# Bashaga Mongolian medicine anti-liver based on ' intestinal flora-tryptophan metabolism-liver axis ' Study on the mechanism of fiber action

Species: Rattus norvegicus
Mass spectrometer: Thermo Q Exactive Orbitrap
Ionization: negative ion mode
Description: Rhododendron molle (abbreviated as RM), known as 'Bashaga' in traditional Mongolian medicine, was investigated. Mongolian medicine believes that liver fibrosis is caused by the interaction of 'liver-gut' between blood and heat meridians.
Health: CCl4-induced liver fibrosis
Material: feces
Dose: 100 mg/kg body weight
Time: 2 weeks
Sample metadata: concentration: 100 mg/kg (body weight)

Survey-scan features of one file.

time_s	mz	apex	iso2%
72	272.959	3.1e7	26
72	289.949	1.8e7	27
72	158.977	1.2e7	14
72	306.939	1.0e7	28
72	386.939	8.7e6	38
72	288.936	6.6e6	13
72	192.958	5.6e6	14
72	402.916	5.6e6	24
72	244.964	3.8e6	31
72	175.968	3.3e6	14
72	174.955	3.1e6	-
72	261.954	2.3e6	29
72	130.982	2.2e6	16
72	472.924	1.7e6	-
72	305.926	1.6e6	15
72	403.929	1.5e6	-
72	278.944	1.5e6	-
72	159.978	1.5e6	5
72	262.930	1.2e6	59
72	114.987	1.2e6	14
72	419.907	1.0e6	-
72	358.944	1.0e6	-
72	418.893	9.4e5	-
72	275.906	9.1e5	15
72	517.895	8.8e5	-
72	279.920	6.4e5	-
72	298.883	5.9e5	-
72	146.960	5.8e5	-
72	191.945	5.3e5	-
72	164.963	5.2e5	-
72	322.916	5.2e5	-
74	115.919	2.3e6	-
74	134.893	7.8e5	-
74	132.922	5.5e5	-
76	259.078	6.5e5	-
79	226.965	6.2e6	15
79	294.953	3.1e6	11
79	378.915	2.4e6	-
79	248.960	2.2e6	-
79	310.927	1.9e6	21
79	394.889	1.8e6	-
79	362.941	1.6e6	-
79	332.922	1.4e6	-
79	242.939	9.4e5	-
79	316.948	8.7e5	-
79	326.902	7.5e5	-
79	410.864	6.7e5	-
79	462.877	5.7e5	-
79	380.912	5.0e5	-
79	411.879	5.0e5	-
81	112.984	6.0e6	-
81	264.934	2.0e6	-
81	129.975	1.5e6	-
81	180.972	1.3e6	-
81	128.958	1.2e6	-
87	146.965	1.3e6	-
87	118.050	1.1e6	-
89	160.841	2.2e6	-
89	162.838	1.9e6	-
89	226.039	1.1e6	4
89	255.822	1.1e6	-
89	257.819	1.0e6	-
89	214.048	9.2e5	-
89	132.029	8.9e5	-
89	204.004	6.3e5	-
89	164.835	6.3e5	-
89	168.027	6.2e5	-
89	273.038	5.8e5	-
92	146.045	1.2e7	-
92	215.032	3.8e6	33
92	278.981	6.5e5	-
92	235.941	5.8e5	-
94	174.087	3.6e6	-
94	131.081	3.5e6	-
94	179.055	9.0e5	-
94	193.035	5.6e5	-
96	170.996	2.3e6	-
96	245.043	1.0e6	-
96	213.007	6.0e5	-
96	231.018	5.3e5	-
96	225.007	5.1e5	-
98	134.893	3.9e6	-
98	256.059	2.1e6	32
98	273.910	1.8e6	-
98	227.023	1.3e6	4
98	275.907	1.1e6	-
98	149.044	5.3e5	-
100	308.099	2.3e6	-
100	197.012	9.9e5	-
100	377.085	9.7e5	27
100	498.115	6.6e5	-
102	185.021	2.7e6	4
102	404.104	1.3e6	-
102	209.012	6.7e5	-
104	283.078	2.6e6	1
104	119.034	9.8e5	-
104	181.017	8.3e5	-
104	152.985	8.1e5	-
104	341.109	7.7e5	-
104	161.044	7.2e5	-
104	220.082	6.7e5	-
104	266.088	6.7e5	-
104	387.114	6.2e5	-
104	101.023	5.1e5	-
108	210.088	6.0e5	-
108	187.108	5.0e5	-
115	241.899	5.5e5	-
123	243.899	3.7e6	-
123	245.894	1.4e6	14
123	146.937	6.0e5	-
137	146.045	7.2e5	-
141	116.927	5.9e6	-
141	222.829	7.1e5	-
141	224.826	6.8e5	-
141	249.849	6.8e5	-
148	188.002	8.9e5	5
148	227.936	5.9e5	-
150	145.013	1.5e6	-
150	243.062	1.1e6	-
150	134.046	8.9e5	-
152	251.077	6.9e5	-
154	111.019	2.1e6	-
160	122.023	6.2e5	-
162	235.926	5.5e5	-
166	135.030	6.4e6	-
166	158.045	2.6e6	-
166	167.020	2.4e6	-
166	191.001	2.3e6	-
166	250.951	2.0e6	-
166	115.919	1.7e6	-
166	457.120	9.4e5	-
166	290.088	8.6e5	-
166	291.018	6.4e5	-
166	147.029	5.4e5	-
168	151.025	2.2e7	-
168	292.104	3.0e6	-
168	188.056	2.1e6	-
168	128.034	1.7e6	-
168	264.018	1.1e6	-
168	160.060	8.2e5	-
168	495.184	7.7e5	-
168	198.040	7.2e5	-
168	172.061	6.9e5	-
170	251.078	4.7e6	1
170	206.996	3.0e6	-
170	392.029	1.7e6	-
170	227.067	1.5e6	-
170	142.050	7.7e5	-
170	266.089	6.2e5	-
172	182.045	1.1e7	-
172	275.023	6.0e6	4
172	138.055	4.0e6	-
172	267.073	2.1e6	-
172	305.034	1.9e6	-
172	117.018	1.6e6	-
172	181.036	7.0e5	-
172	379.107	5.4e5	-
175	214.017	6.1e5	-
175	291.054	5.4e5	-
177	165.041	2.0e6	-
177	241.083	1.7e6	-
177	287.088	5.7e5	19
177	377.091	5.6e5	-
177	184.061	5.3e5	-
179	156.066	1.0e6	-
179	202.071	7.2e5	-
181	307.086	1.5e6	-
181	274.093	5.5e5	-
181	131.034	5.0e5	-
183	218.103	7.6e6	-
183	318.029	1.1e6	-
183	222.040	6.5e5	-
185	233.103	6.8e5	-
185	189.076	6.8e5	-
185	245.012	5.2e5	-
185	269.151	5.0e5	-
187	198.040	8.2e5	-
187	204.030	5.9e5	-
189	206.045	4.7e6	-
189	217.108	8.5e5	-
192	184.061	1.8e6	-
194	115.039	1.3e6	-
194	278.067	1.2e6	-
194	216.087	8.7e5	-
194	383.092	5.3e5	-
196	346.116	1.2e6	-
198	469.081	1.4e6	-
198	291.127	1.4e6	-
198	289.166	9.8e5	-
198	245.139	7.1e5	-
198	260.104	6.4e5	-
198	303.145	5.5e5	-
200	162.055	3.7e7	-
200	160.039	1.3e7	-
200	259.119	1.0e6	-
200	303.091	7.9e5	-
200	441.122	7.5e5	-
200	176.034	6.6e5	-
200	281.107	6.3e5	-
200	144.044	6.2e5	-
